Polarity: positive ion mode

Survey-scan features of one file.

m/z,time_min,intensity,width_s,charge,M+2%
121.067,1.98,1.6e1,3,-,-
186.962,1.99,1.6e1,10,-,-
241.153,2.01,1.5e1,5,-,-
158.008,2.01,1.4e1,7,-,-
117.938,2.01,6.1e0,8,-,-
112.962,2.02,9.4e0,3,-,-
116.069,2.03,1.4e1,5,-,-
140.959,2.03,3.0e0,5,-,-
202.961,2.05,6.1e0,6,-,-
110.022,2.05,3.0e0,4,-,-
115.964,2.06,4.7e0,3,-,-
136.069,2.07,9.1e0,4,-,-
111.980,2.08,7.1e0,6,-,-
140.977,2.11,4.1e0,4,-,-
114.970,2.12,8.1e0,8,-,-
149.965,2.12,5.1e0,4,-,-
158.005,2.14,1.7e1,6,-,-
145.932,2.16,1.2e1,12,-,-
111.021,2.16,1.1e1,8,-,-
385.030,2.16,8.1e0,3,-,-
128.953,2.17,3.6e1,16,-,-
115.960,2.17,8.6e0,6,-,-
275.898,2.17,2.0e0,4,-,-
115.965,2.18,9.5e0,7,-,-
126.963,2.21,4.1e0,5,-,-
339.103,2.21,2.0e0,4,-,-
110.019,2.22,7.1e0,4,-,-
154.975,2.22,5.1e0,3,-,-
111.021,2.22,1.3e1,3,-,-
100.504,2.22,3.0e0,4,-,-
150.053,2.23,1.1e1,4,-,-
114.972,2.23,1.1e1,5,-,-
112.978,2.24,5.1e0,4,-,-
182.980,2.26,1.3e1,4,-,-
117.958,2.27,4.4e0,4,-,-
112.020,2.27,4.2e0,6,-,-
143.962,2.27,8.1e0,4,-,-
151.090,2.27,5.1e0,4,-,-
538.123,2.30,3.1e1,4,-,-
141.057,2.30,6.1e0,3,-,-
189.127,2.32,1.7e1,3,-,-
101.056,2.32,6.1e0,4,-,-
128.952,2.33,2.8e1,9,-,-
120.077,2.33,4.1e0,5,-,-
115.969,2.34,7.8e0,4,-,-
171.993,2.34,6.1e0,3,-,-
130.006,2.34,4.5e0,3,-,-
139.032,2.36,9.1e0,5,-,-
374.106,2.37,8.1e0,3,-,-
116.981,2.37,4.1e0,5,-,-
114.971,2.38,1.1e1,3,-,-
159.968,2.38,6.6e0,4,-,-
191.940,2.38,2.0e0,3,-,-
158.006,2.40,1.5e1,5,-,-
102.090,2.40,5.1e0,4,-,-
110.021,2.43,7.1e0,4,-,-
100.512,2.43,6.1e0,11,-,-
125.964,2.43,4.1e0,3,-,-
143.959,2.45,7.2e0,5,-,-
322.095,2.45,7.1e0,4,-,-
368.135,2.45,6.1e0,5,-,-
149.954,2.45,4.1e0,4,-,-
158.011,2.46,1.4e1,4,-,-
155.002,2.46,6.1e0,6,-,-
111.983,2.47,1.1e1,3,-,-
112.965,2.48,8.6e0,4,-,-
102.016,2.48,6.9e0,10,-,-
128.953,2.49,3.7e1,10,-,-
130.006,2.49,4.1e0,6,-,-
126.960,2.49,3.0e0,4,-,-
116.073,2.50,8.1e0,4,-,-
128.957,2.51,3.6e1,9,-,-
112.020,2.51,9.1e0,6,-,-
143.964,2.52,9.1e0,4,-,-
107.051,2.55,8.1e0,3,-,-
171.993,2.55,5.1e0,6,-,-
101.043,2.55,2.0e0,7,-,-
112.960,2.56,1.0e1,3,-,-
100.074,2.56,3.0e0,3,-,-
158.004,2.57,1.8e1,7,-,-
110.019,2.58,5.1e0,6,-,-
120.021,2.58,4.1e0,4,-,-
139.984,2.59,5.1e0,5,-,-
141.005,2.59,4.7e0,5,-,-
111.023,2.60,1.3e1,5,-,-
249.042,2.60,3.0e0,4,-,-
187.948,2.61,3.0e0,2,-,-
102.089,2.61,3.0e0,6,-,-
145.934,2.62,1.0e1,5,-,-
102.096,2.62,8.1e0,5,-,-
100.504,2.62,3.0e0,4,-,-
157.125,2.62,3.0e0,6,-,-
236.948,2.63,5.1e0,5,-,-
370.003,2.66,3.5e1,3,-,-
128.953,2.66,3.2e1,10,-,-
308.084,2.66,8.1e0,4,-,-
139.956,2.66,4.1e0,4,-,-
203.144,2.66,2.7e1,3,-,-
195.124,2.67,6.9e0,3,-,-
117.938,2.70,7.1e0,5,-,-
